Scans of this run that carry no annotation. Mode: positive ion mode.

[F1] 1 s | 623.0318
287.9479 (4)
289.9424 (5)
329.9590 (4)
331.9517 (9)
351.9600 (7)
353.9543 (4)
393.9724 (15)
413.9784 (9)
415.9732 (11)
455.9862 (17)
457.9843 (5)
475.9926 (16)
477.9908 (33)
540.0052 (76)
541.0076 (11)
558.0157 (28)
623.0316 (100)

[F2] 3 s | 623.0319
289.9462 (5)
331.9532 (10)
351.9597 (4)
393.9700 (20)
413.9780 (11)
415.9721 (10)
455.9853 (16)
457.9848 (9)
475.9924 (17)
477.9886 (33)
478.9874 (5)
540.0049 (84)
541.0071 (10)
558.0165 (27)
623.0330 (100)

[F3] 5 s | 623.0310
269.9365 (6)
331.9529 (11)
351.9607 (7)
353.9546 (5)
373.9637 (5)
393.9699 (21)
413.9772 (11)
415.9724 (15)
455.9883 (15)
457.9827 (7)
475.9939 (20)
477.9908 (32)
540.0057 (84)
541.0074 (9)
558.0158 (34)
623.0320 (100)

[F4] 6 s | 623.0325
125.9906 (4)
289.9427 (6)
331.9526 (6)
351.9606 (6)
352.9483 (4)
353.9546 (5)
393.9705 (20)
413.9773 (12)
415.9734 (11)
455.9877 (18)
457.9847 (7)
475.9929 (15)
477.9879 (32)
540.0065 (80)
541.0079 (10)
558.0152 (25)
559.0201 (4)
623.0306 (100)

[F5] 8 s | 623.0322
125.9915 (5)
269.9372 (5)
290.9302 (4)
331.9532 (12)
351.9565 (6)
393.9686 (15)
413.9782 (11)
415.9717 (12)
455.9865 (19)
457.9814 (5)
475.9942 (21)
477.9898 (32)
540.0060 (83)
541.0092 (10)
558.0153 (28)
623.0323 (100)

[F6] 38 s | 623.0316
289.9429 (5)
331.9546 (7)
351.9604 (6)
373.9639 (4)
393.9706 (17)
395.9695 (4)
413.9747 (12)
415.9720 (8)
455.9890 (15)
457.9809 (5)
475.9923 (15)
477.9897 (32)
478.9856 (5)
540.0047 (89)
541.0086 (11)
558.0167 (25)
623.0320 (100)

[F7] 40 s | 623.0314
289.9430 (5)
290.9280 (4)
331.9517 (9)
351.9608 (7)
393.9703 (17)
413.9755 (9)
415.9730 (12)
455.9889 (12)
457.9861 (5)
475.9942 (17)
477.9891 (29)
540.0055 (74)
541.0076 (9)
558.0157 (24)
623.0313 (100)

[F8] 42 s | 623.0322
269.9365 (3)
331.9525 (9)
351.9605 (7)
373.9651 (5)
393.9720 (15)
413.9774 (11)
415.9731 (12)
455.9871 (14)
457.9820 (4)
475.9942 (17)
477.9897 (30)
478.9894 (4)
540.0058 (70)
541.0093 (9)
558.0162 (23)
559.0194 (4)
623.0321 (100)

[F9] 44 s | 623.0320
269.9361 (3)
289.9424 (6)
290.9280 (4)
331.9539 (8)
351.9608 (6)
353.9560 (4)
393.9716 (18)
413.9769 (12)
415.9738 (13)
455.9871 (16)
457.9851 (5)
475.9930 (16)
477.9893 (30)
478.9869 (5)
540.0062 (76)
541.0092 (11)
558.0162 (26)
623.0322 (100)

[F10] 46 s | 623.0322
269.9377 (4)
289.9443 (4)
290.9278 (4)
331.9522 (8)
351.9638 (8)
353.9569 (4)
393.9706 (16)
413.9759 (12)
415.9713 (10)
455.9853 (17)
457.9837 (6)
475.9924 (20)
477.9893 (30)
478.9907 (4)
540.0060 (79)
541.0073 (9)
558.0152 (27)
623.0325 (100)

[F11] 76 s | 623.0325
289.9437 (5)
291.9391 (4)
309.9511 (4)
331.9544 (8)
351.9601 (6)
373.9645 (4)
393.9717 (17)
413.9766 (10)
415.9715 (11)
455.9884 (14)
457.9850 (5)
475.9931 (18)
477.9888 (30)
478.9885 (4)
540.0066 (80)
541.0076 (12)
558.0168 (25)
623.0324 (100)

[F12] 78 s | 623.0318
289.9458 (4)
331.9516 (8)
351.9603 (7)
393.9710 (16)
413.9748 (9)
415.9719 (13)
455.9886 (16)
457.9825 (4)
475.9941 (18)
477.9897 (26)
478.9890 (3)
540.0068 (73)
541.0104 (10)
558.0164 (24)
623.0323 (100)

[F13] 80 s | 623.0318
289.9427 (6)
331.9538 (10)
351.9597 (8)
353.9570 (4)
393.9714 (17)
395.9694 (5)
413.9764 (8)
415.9745 (11)
455.9908 (15)
457.9836 (4)
475.9943 (16)
477.9887 (33)
478.9856 (4)
540.0055 (92)
541.0083 (10)
558.0151 (29)
559.0175 (4)
623.0317 (100)

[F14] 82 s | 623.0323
269.9390 (5)
289.9434 (6)
331.9541 (8)
351.9606 (6)
393.9723 (16)
413.9771 (9)
415.9759 (10)
455.9856 (15)
457.9828 (5)
475.9951 (17)
477.9891 (27)
478.9913 (4)
540.0073 (84)
541.0105 (10)
558.0156 (24)
623.0323 (100)

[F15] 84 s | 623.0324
289.9440 (5)
331.9532 (8)
351.9594 (7)
353.9542 (4)
393.9713 (16)
413.9736 (10)
415.9750 (9)
455.9854 (16)
457.9853 (6)
475.9926 (19)
477.9899 (31)
478.9888 (6)
540.0060 (82)
541.0062 (11)
558.0156 (28)
623.0316 (100)

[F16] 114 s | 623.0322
289.9426 (5)
331.9536 (8)
351.9596 (10)
393.9719 (18)
413.9768 (12)
415.9713 (10)
455.9881 (18)
457.9801 (5)
475.9933 (16)
477.9899 (32)
478.9877 (4)
540.0057 (91)
541.0126 (11)
558.0162 (29)
623.0317 (100)

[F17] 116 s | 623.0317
125.9914 (4)
289.9439 (6)
290.9269 (5)
311.9488 (4)
331.9532 (9)
351.9586 (5)
393.9731 (16)
413.9768 (11)
415.9725 (10)
455.9880 (12)
457.9826 (6)
475.9925 (18)
477.9899 (31)
540.0063 (83)
541.0074 (10)
558.0157 (29)
559.0171 (4)
623.0316 (100)

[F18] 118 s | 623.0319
269.9347 (4)
289.9411 (5)
290.9305 (4)
331.9529 (6)
333.9473 (4)
351.9573 (5)
393.9709 (16)
413.9768 (12)
415.9729 (7)
455.9899 (16)
457.9832 (6)
475.9914 (15)
477.9891 (26)
540.0050 (76)
541.0093 (10)
558.0157 (29)
559.0176 (4)
623.0317 (100)

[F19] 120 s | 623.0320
289.9425 (4)
329.9591 (5)
331.9519 (7)
351.9603 (7)
353.9569 (5)
393.9707 (14)
413.9768 (13)
415.9729 (9)
455.9872 (13)
457.9844 (4)
475.9920 (20)
477.9894 (31)
540.0056 (75)
541.0099 (7)
558.0176 (30)
559.0258 (4)
623.0319 (100)

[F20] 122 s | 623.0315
289.9433 (4)
331.9516 (5)
351.9599 (8)
393.9697 (14)
413.9771 (10)
415.9720 (10)
455.9875 (14)
457.9805 (6)
475.9928 (16)
477.9891 (30)
540.0046 (77)
541.0098 (14)
558.0162 (29)
623.0328 (100)

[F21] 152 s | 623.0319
269.9382 (4)
331.9510 (7)
351.9618 (7)
393.9734 (14)
413.9755 (9)
415.9736 (8)
455.9852 (12)
457.9851 (6)
475.9935 (14)
477.9906 (32)
478.9938 (4)
540.0067 (72)
541.0119 (8)
558.0153 (23)
623.0316 (100)

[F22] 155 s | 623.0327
269.9370 (5)
289.9442 (6)
290.9284 (4)
291.9390 (4)
331.9546 (8)
351.9599 (8)
393.9712 (17)
413.9769 (11)
415.9707 (11)
455.9863 (15)
475.9954 (14)
477.9877 (30)
540.0066 (77)
541.0067 (9)
558.0149 (30)
559.0211 (4)
623.0320 (100)

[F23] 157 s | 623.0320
289.9432 (6)
329.9571 (4)
331.9546 (9)
351.9581 (5)
353.9541 (6)
393.9699 (17)
413.9769 (11)
415.9732 (11)
455.9870 (15)
457.9855 (4)
475.9927 (16)
477.9892 (32)
478.9897 (5)
540.0060 (82)
541.0072 (9)
558.0150 (27)
623.0319 (100)

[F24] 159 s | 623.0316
287.9467 (4)
289.9416 (5)
331.9556 (9)
351.9607 (5)
373.9647 (4)
393.9721 (14)
413.9760 (9)
415.9713 (9)
455.9875 (15)
457.9820 (4)
475.9945 (16)
477.9905 (26)
540.0054 (78)
541.0097 (10)
558.0153 (22)
623.0308 (100)

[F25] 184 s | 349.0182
99.0431 (3)
121.1011 (2)
130.0632 (5)
150.0376 (2)
178.0320 (39)
179.0399 (100)
180.0419 (9)
249.0698 (6)
293.1366 (3)
349.0183 (25)

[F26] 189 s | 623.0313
269.9363 (4)
290.9284 (4)
331.9522 (9)
351.9591 (6)
352.9477 (4)
373.9679 (4)
393.9708 (19)
413.9779 (10)
415.9724 (13)
455.9881 (15)
457.9856 (6)
475.9942 (18)
477.9904 (28)
540.0062 (79)
541.0063 (8)
558.0144 (26)
559.0189 (5)
623.0328 (100)

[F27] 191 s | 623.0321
177.0541 (5)
289.9426 (5)
331.9545 (9)
351.9603 (5)
393.9711 (17)
413.9799 (10)
415.9712 (9)
455.9861 (15)
457.9841 (4)
475.9928 (17)
477.9911 (27)
478.9872 (4)
540.0059 (75)
541.0062 (8)
558.0147 (18)
559.0192 (4)
623.0322 (100)

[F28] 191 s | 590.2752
123.0427 (4)
137.0574 (4)
181.0820 (3)
197.0766 (5)
209.0769 (4)
267.1226 (4)
283.1132 (3)
295.1544 (4)
297.0856 (3)
327.1432 (3)
327.1868 (3)
329.1564 (6)
357.1530 (4)
458.2324 (62)
459.2348 (19)
460.2439 (4)
588.3232 (7)
590.2746 (100)

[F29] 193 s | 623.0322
289.9433 (5)
331.9542 (8)
351.9597 (6)
393.9703 (16)
395.9685 (4)
413.9748 (10)
415.9697 (11)
455.9861 (14)
457.9832 (4)
475.9942 (18)
477.9893 (32)
540.0064 (81)
541.0082 (10)
558.0161 (26)
623.0323 (100)

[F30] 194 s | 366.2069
72.0806 (23)
109.0670 (29)
123.0798 (25)
137.0358 (15)
137.0977 (14)
156.1370 (71)
157.1397 (18)
163.0750 (24)
167.0684 (65)
176.1074 (13)
179.0702 (15)
179.1051 (17)
183.1495 (61)
209.0819 (21)
307.1505 (15)
322.1216 (16)
350.1183 (16)
366.2066 (100)

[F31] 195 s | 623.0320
289.9427 (6)
331.9540 (9)
351.9580 (8)
393.9709 (16)
395.9657 (4)
413.9761 (11)
415.9712 (12)
455.9875 (13)
475.9952 (15)
477.9893 (27)
540.0067 (83)
541.0071 (8)
558.0183 (28)
623.0320 (100)

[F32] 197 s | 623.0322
289.9432 (5)
331.9522 (6)
351.9602 (7)
393.9695 (12)
413.9743 (9)
415.9743 (10)
455.9886 (15)
457.9838 (6)
475.9929 (16)
477.9875 (28)
478.9828 (3)
540.0059 (74)
541.0066 (11)
558.0163 (21)
623.0320 (100)

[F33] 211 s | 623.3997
168.0991 (2)
196.0947 (100)
197.0975 (9)
323.1945 (86)
324.1979 (15)
475.9937 (2)
477.9899 (3)
540.0062 (9)
558.0172 (3)

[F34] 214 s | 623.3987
196.0945 (100)
197.0984 (11)
289.9445 (4)
323.1465 (4)
323.1944 (67)
324.1974 (10)
331.9551 (6)
351.9606 (5)
393.9719 (12)
413.9752 (9)
415.9731 (11)
455.9875 (12)
457.9857 (4)
475.9959 (13)
477.9902 (23)
540.0069 (67)
541.0104 (8)
558.0155 (24)

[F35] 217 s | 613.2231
209.0775 (1)
295.1495 (1)
442.2385 (2)
443.2444 (5)
444.2491 (1)
513.2717 (2)
613.2231 (100)

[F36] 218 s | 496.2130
111.0464 (4)
123.0436 (9)
123.0801 (7)
195.1003 (5)
209.0771 (7)
237.1095 (7)
239.1273 (6)
250.1135 (6)
251.1327 (7)
253.1020 (5)
253.1351 (6)
265.1013 (6)
267.1191 (7)
295.1131 (8)
295.1600 (5)
478.2036 (15)
479.1996 (8)
496.2114 (100)

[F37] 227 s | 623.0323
269.9384 (5)
289.9414 (4)
329.9583 (4)
331.9536 (11)
351.9611 (6)
353.9531 (4)
393.9702 (17)
395.9676 (4)
413.9746 (12)
415.9729 (11)
455.9873 (15)
475.9930 (17)
477.9891 (36)
540.0063 (92)
541.0132 (10)
558.0156 (29)
623.0320 (100)

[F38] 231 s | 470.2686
97.0675 (6)
111.0793 (8)
123.0422 (10)
123.0813 (15)
163.0721 (7)
181.0825 (13)
193.0876 (8)
193.1207 (7)
209.0781 (19)
223.0878 (6)
225.1178 (6)
239.1264 (7)
265.1181 (7)
267.1231 (8)
283.1137 (8)
293.1344 (7)
367.0685 (7)
470.2683 (100)

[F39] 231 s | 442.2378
123.0423 (26)
123.0810 (23)
137.0966 (15)
139.0742 (12)
149.0981 (12)
165.0893 (15)
179.1057 (14)
193.0832 (18)
209.0816 (20)
221.1387 (18)
223.0943 (17)
237.1190 (16)
255.1207 (15)
263.1431 (13)
293.1872 (14)
311.2027 (14)
428.2530 (17)
442.2368 (100)

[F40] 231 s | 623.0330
269.9392 (4)
331.9555 (12)
351.9605 (6)
353.9538 (4)
393.9699 (17)
413.9781 (10)
415.9731 (11)
455.9919 (15)
457.9861 (5)
475.9967 (17)
477.9880 (28)
478.9914 (5)
540.0052 (88)
541.0076 (11)
558.0165 (31)
623.0320 (100)

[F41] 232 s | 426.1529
237.1111 (1)
258.1293 (4)
320.1437 (69)
321.1476 (18)
322.1514 (3)
332.1437 (1)
334.1597 (4)
346.1206 (2)
347.1289 (9)
348.1355 (2)
364.1346 (14)
365.1393 (6)
378.1485 (11)
379.1530 (3)
426.1527 (100)

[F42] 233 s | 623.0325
289.9429 (5)
331.9503 (9)
351.9582 (7)
353.9574 (4)
393.9704 (14)
413.9749 (10)
415.9718 (10)
455.9876 (13)
457.9894 (4)
475.9924 (15)
477.9895 (31)
540.0059 (72)
541.0114 (8)
558.0151 (27)
623.0323 (100)

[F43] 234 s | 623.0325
289.9426 (4)
331.9546 (6)
333.9474 (5)
351.9586 (7)
353.9570 (5)
393.9712 (11)
395.9688 (4)
413.9771 (10)
415.9722 (11)
455.9901 (17)
457.9859 (5)
475.9958 (18)
477.9884 (33)
540.0069 (79)
541.0105 (11)
558.0181 (28)
623.0315 (100)

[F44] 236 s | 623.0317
287.9487 (5)
289.9413 (5)
331.9535 (10)
349.9673 (4)
351.9609 (8)
353.9590 (4)
393.9703 (17)
413.9780 (12)
415.9681 (9)
455.9881 (14)
457.9831 (6)
475.9950 (19)
477.9880 (29)
540.0065 (87)
541.0090 (12)
558.0173 (30)
559.0173 (4)
623.0317 (100)

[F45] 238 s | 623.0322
289.9460 (5)
291.9385 (4)
331.9559 (11)
351.9604 (6)
373.9646 (3)
393.9714 (17)
395.9672 (4)
413.9760 (10)
415.9696 (10)
455.9882 (15)
457.9854 (4)
475.9920 (16)
477.9904 (28)
540.0060 (79)
541.0084 (7)
558.0176 (22)
559.0185 (4)
623.0310 (100)

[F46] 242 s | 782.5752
97.0638 (4)
100.1124 (29)
101.0618 (4)
137.0580 (4)
185.1286 (22)
270.2186 (6)
298.2139 (50)
299.2181 (9)
310.1393 (5)
323.2311 (11)
354.2748 (12)
425.3121 (100)
426.3169 (23)
427.3206 (6)
455.2261 (6)
538.3928 (16)
651.4800 (24)
652.4803 (9)

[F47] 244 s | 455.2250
107.0877 (8)
111.0814 (8)
121.0628 (16)
123.0435 (13)
123.0811 (12)
137.0581 (17)
139.0717 (12)
181.0854 (9)
193.0862 (12)
197.0787 (10)
209.0769 (17)
251.1261 (11)
253.1041 (11)
253.1427 (8)
267.0851 (9)
267.1175 (9)
285.0943 (14)
455.2252 (100)

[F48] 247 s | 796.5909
100.1116 (20)
123.0427 (4)
156.1008 (3)
185.1286 (20)
270.2151 (7)
298.2126 (49)
299.2150 (8)
337.2492 (8)
368.2929 (14)
425.3128 (100)
426.3142 (28)
427.3185 (4)
538.3965 (17)
539.4010 (6)
665.4961 (31)
666.5004 (14)
667.4951 (4)
796.5920 (7)

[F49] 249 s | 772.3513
123.0428 (4)
158.0972 (4)
223.0940 (5)
255.1196 (4)
289.0692 (4)
365.1218 (4)
383.1306 (8)
535.2537 (8)
553.2626 (77)
554.2678 (25)
555.2601 (4)
693.3316 (8)
710.3547 (6)
711.3362 (11)
712.3492 (5)
727.3275 (5)
755.3279 (4)
772.3513 (100)

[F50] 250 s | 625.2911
331.9550 (2)
393.9668 (3)
413.9757 (3)
415.9738 (2)
455.9839 (3)
475.9910 (3)
477.9889 (6)
540.0063 (13)
541.0101 (3)
558.0183 (4)
622.0295 (100)
623.0322 (30)
625.2915 (16)

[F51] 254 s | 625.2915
393.9722 (2)
399.1001 (4)
400.1057 (5)
401.1109 (2)
455.9888 (3)
475.9954 (3)
477.9890 (4)
488.2445 (5)
489.2462 (2)
540.0068 (10)
541.0135 (2)
558.0166 (3)
607.2806 (37)
608.2842 (15)
609.2873 (3)
622.0293 (80)
623.0327 (24)
625.2911 (100)

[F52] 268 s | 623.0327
213.1043 (8)
237.1079 (4)
311.9495 (4)
331.9582 (7)
351.9639 (6)
353.9554 (4)
393.9727 (13)
413.9803 (9)
415.9726 (11)
455.9869 (12)
457.9842 (6)
475.9930 (17)
477.9915 (28)
540.0062 (81)
541.0080 (10)
558.0155 (30)
559.0150 (4)
623.0336 (100)

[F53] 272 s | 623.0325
123.0810 (4)
311.9455 (4)
331.9537 (8)
351.9638 (5)
352.9526 (4)
393.9718 (12)
413.9756 (10)
415.9702 (10)
455.9864 (17)
457.9786 (4)
475.9924 (17)
477.9886 (31)
540.0074 (78)
541.0086 (11)
558.0174 (24)
623.0324 (100)

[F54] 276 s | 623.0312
289.9446 (4)
291.9412 (5)
331.9522 (7)
351.9604 (5)
393.9697 (16)
413.9789 (10)
415.9739 (11)
455.9862 (15)
457.9867 (4)
475.9918 (17)
477.9892 (27)
540.0056 (85)
541.0132 (9)
558.0162 (26)
623.0318 (100)

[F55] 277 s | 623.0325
123.0807 (4)
137.0558 (4)
181.0834 (4)
209.0779 (4)
289.9450 (5)
331.9507 (7)
333.9514 (4)
351.9593 (6)
393.9713 (13)
413.9726 (8)
415.9742 (10)
455.9884 (17)
475.9921 (17)
477.9904 (23)
540.0044 (77)
541.0045 (10)
558.0142 (23)
623.0303 (100)

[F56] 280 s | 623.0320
289.9432 (6)
290.9256 (5)
331.9539 (8)
351.9586 (6)
352.9460 (4)
353.9554 (5)
373.9661 (5)
393.9715 (14)
413.9742 (11)
415.9731 (8)
455.9865 (14)
457.9842 (6)
475.9946 (18)
477.9914 (32)
540.0065 (82)
541.0112 (12)
558.0157 (27)
623.0334 (100)

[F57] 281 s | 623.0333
123.0794 (4)
290.9307 (6)
331.9537 (10)
351.9596 (7)
353.9543 (5)
393.9701 (18)
413.9736 (10)
415.9725 (11)
455.9878 (18)
457.9817 (8)
475.9965 (20)
477.9887 (29)
478.9927 (5)
540.0067 (93)
541.0082 (12)
558.0159 (33)
559.0230 (5)
623.0314 (100)

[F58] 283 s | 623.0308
331.9542 (9)
349.9686 (4)
351.9621 (5)
393.9696 (14)
413.9753 (12)
415.9703 (11)
455.9881 (16)
457.9835 (4)
475.9930 (19)
477.9913 (31)
540.0069 (73)
541.0050 (13)
558.0169 (25)
623.0313 (100)

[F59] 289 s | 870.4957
116.0712 (9)
123.0812 (8)
195.0999 (10)
199.1080 (29)
261.1246 (13)
318.1815 (21)
346.1772 (100)
347.1812 (23)
360.1909 (25)
397.2470 (19)
445.2451 (68)
446.2508 (25)
457.2422 (8)
539.3162 (28)
540.3187 (10)
601.3351 (15)
638.3855 (70)
639.3892 (28)

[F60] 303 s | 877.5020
123.0417 (28)
123.0790 (21)
130.0853 (15)
197.0779 (15)
199.1089 (49)
318.1828 (32)
327.1964 (21)
346.1767 (100)
347.1797 (23)
360.1920 (15)
385.1824 (15)
397.2445 (20)
445.2460 (78)
446.2471 (25)
539.3179 (30)
638.3880 (59)
639.3951 (32)
875.4612 (21)

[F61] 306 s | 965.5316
97.0659 (16)
320.1610 (71)
321.1637 (22)
342.1505 (20)
346.1756 (60)
347.1831 (20)
360.1926 (39)
361.1969 (14)
397.2442 (15)
445.2455 (100)
446.2506 (19)
457.2436 (12)
468.2825 (15)
502.2686 (24)
542.2964 (38)
624.3717 (29)
841.4789 (17)
861.4592 (12)

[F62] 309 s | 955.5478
199.1080 (22)
300.1923 (82)
301.1953 (12)
346.1768 (52)
347.1795 (18)
360.1921 (53)
397.2430 (20)
445.2455 (100)
446.2474 (23)
482.2955 (22)
539.3174 (14)
542.2966 (39)
543.3010 (17)
587.3233 (13)
624.3706 (40)
625.3768 (12)
841.4810 (28)
842.4862 (17)

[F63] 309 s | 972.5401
199.1055 (13)
320.1613 (96)
321.1629 (21)
346.1758 (39)
347.1811 (14)
360.1925 (34)
397.2450 (14)
445.2448 (100)
446.2509 (21)
502.2706 (16)
539.3229 (16)
542.2971 (25)
638.3870 (33)
639.3892 (15)
756.4365 (17)
841.4819 (17)
842.4865 (12)
912.5245 (12)

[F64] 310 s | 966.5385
123.0796 (20)
300.1920 (31)
334.1772 (100)
346.1781 (96)
360.1917 (70)
397.2456 (30)
431.2249 (42)
432.2386 (22)
445.2448 (66)
446.2477 (24)
504.2780 (22)
516.2855 (34)
528.2830 (20)
542.2993 (32)
543.3005 (25)
624.3726 (26)
742.4131 (29)
841.4762 (21)

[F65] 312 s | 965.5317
199.1068 (17)
300.1921 (54)
318.1819 (13)
334.1757 (42)
346.1765 (88)
347.1795 (17)
360.1915 (36)
397.2459 (21)
445.2446 (100)
446.2460 (24)
528.2794 (21)
539.3198 (16)
542.2961 (25)
624.3707 (18)
638.3884 (24)
639.3915 (13)
756.4313 (14)
841.4847 (27)

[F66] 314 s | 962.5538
123.0791 (16)
199.1067 (13)
277.1539 (20)
300.1916 (82)
336.1995 (21)
337.2003 (14)
346.1780 (65)
360.1937 (45)
361.1987 (13)
397.2416 (24)
445.2455 (100)
446.2458 (31)
482.2996 (28)
542.2956 (40)
638.3887 (57)
639.3975 (17)
756.4305 (16)
841.4741 (27)

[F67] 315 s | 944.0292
199.1084 (13)
263.1394 (100)
264.1407 (12)
318.1808 (11)
346.1760 (42)
347.1804 (8)
360.1924 (20)
397.2438 (10)
445.2447 (68)
446.2499 (18)
539.3199 (10)
542.2981 (11)
638.3870 (35)
639.3893 (12)
756.4306 (7)
841.4780 (9)
842.4790 (5)
912.5233 (6)

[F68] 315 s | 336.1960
83.0840 (10)
109.0664 (8)
111.1196 (7)
115.0739 (10)
121.0980 (16)
123.0789 (13)
135.0788 (9)
139.0760 (9)
146.0220 (7)
153.0537 (7)
161.1308 (8)
191.0673 (7)
198.0936 (10)
205.0846 (7)
261.1513 (9)
265.1070 (7)
275.1648 (7)
336.1982 (100)

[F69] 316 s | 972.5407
199.1077 (16)
334.1767 (100)
335.1805 (19)
346.1767 (50)
360.1926 (52)
397.2449 (18)
445.2455 (82)
446.2474 (22)
457.2462 (13)
516.2821 (30)
539.3195 (12)
542.2982 (44)
543.2996 (15)
624.3723 (37)
625.3755 (14)
756.4291 (14)
841.4823 (23)
842.4880 (11)

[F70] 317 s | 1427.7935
346.1754 (43)
397.2413 (18)
445.2455 (100)
446.2481 (33)
539.3207 (11)
624.3718 (32)
671.3770 (9)
756.4256 (27)
757.4231 (11)
841.4830 (48)
842.4890 (17)
912.5204 (26)
913.5247 (11)
983.5524 (24)
984.5561 (13)
1068.6128 (55)
1069.6104 (34)
1070.5948 (9)

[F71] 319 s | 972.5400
199.1079 (11)
334.1780 (100)
335.1762 (12)
346.1771 (67)
347.1790 (11)
360.1932 (52)
361.1927 (15)
397.2382 (14)
445.2450 (92)
446.2496 (15)
457.2476 (12)
516.2777 (27)
539.3177 (16)
542.2953 (42)
624.3682 (21)
638.3886 (14)
756.4371 (11)
841.4833 (22)

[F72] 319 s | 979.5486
199.1078 (13)
334.1765 (100)
335.1796 (20)
346.1766 (48)
347.1802 (11)
360.1924 (40)
397.2449 (15)
445.2451 (81)
446.2480 (21)
516.2821 (26)
539.3199 (12)
542.2982 (38)
543.3010 (12)
638.3878 (38)
639.3901 (14)
756.4296 (13)
841.4821 (20)
842.4872 (11)

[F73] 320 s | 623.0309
331.9507 (7)
351.9622 (7)
353.9549 (7)
393.9727 (19)
413.9753 (8)
415.9718 (13)
455.9882 (13)
457.9832 (8)
475.9928 (16)
477.9880 (29)
540.0057 (86)
541.0061 (11)
558.0168 (28)
559.0195 (5)
623.0311 (100)

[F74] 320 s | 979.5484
199.1083 (14)
231.1494 (12)
318.1820 (10)
334.1766 (100)
335.1797 (17)
346.1766 (56)
347.1797 (12)
360.1925 (44)
397.2449 (18)
445.2448 (82)
446.2473 (21)
516.2830 (21)
539.3195 (13)
542.2975 (34)
638.3875 (34)
639.3887 (13)
756.4305 (12)
841.4822 (17)

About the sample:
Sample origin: Lophiostoma corticola
MS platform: impact HD
Preparation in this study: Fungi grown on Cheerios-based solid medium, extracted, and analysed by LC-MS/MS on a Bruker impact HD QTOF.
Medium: Cheerios-based medium
Material: fungal culture extract
Data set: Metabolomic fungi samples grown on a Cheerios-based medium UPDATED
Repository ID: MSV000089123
